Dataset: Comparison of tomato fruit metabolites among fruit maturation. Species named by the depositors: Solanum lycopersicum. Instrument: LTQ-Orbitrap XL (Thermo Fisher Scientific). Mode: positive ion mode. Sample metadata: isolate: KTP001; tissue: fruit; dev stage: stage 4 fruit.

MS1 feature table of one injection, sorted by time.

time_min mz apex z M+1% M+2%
40.99 199.328 6.5e4 - - -
41.11 199.326 5.7e4 - - -
41.14 327.107 5.7e4 - - -
41.18 171.149 3.1e5 - - -
41.21 199.328 6.2e4 - - -
41.21 577.791 3.9e4 - - -
41.21 577.742 3.7e4 - - -
41.37 327.099 3.8e4 - - -
41.46 235.175 5.3e4 - - -
41.49 577.802 3.4e4 - - -
41.52 108.044 5.0e4 - - -
41.65 578.035 4.1e4 - - -
41.65 235.174 4.0e4 - - -
41.65 578.069 3.6e4 - - -
41.68 195.088 2.1e5 - - -
41.68 199.330 7.0e4 - - -
41.68 327.117 4.4e4 - - -
41.68 109.101 4.3e4 - - -
41.68 577.892 3.7e4 - - -
41.71 327.110 5.1e4 - - -
41.74 235.176 5.3e4 - - -
41.84 327.099 4.2e4 - - -
41.84 130.526 3.8e4 - - -
41.84 578.018 3.7e4 - - -
42.02 199.323 5.9e4 - - -
42.06 235.185 5.4e4 - - -
42.09 577.880 3.5e4 - - -
42.12 327.131 4.6e4 - - -
42.15 327.124 4.4e4 - - -
42.24 183.102 7.6e4 - - -
42.24 327.117 4.5e4 - - -
42.27 152.071 3.7e4 - - -
42.34 577.875 3.9e4 - - -
42.34 577.919 3.8e4 - - -
42.40 199.328 4.7e4 - - -
42.43 327.112 4.3e4 - - -
42.56 577.677 3.7e4 - - -
42.65 616.177 5.8e4 1 40 -
42.65 223.064 3.4e4 - - -
42.68 327.134 5.8e4 - - -
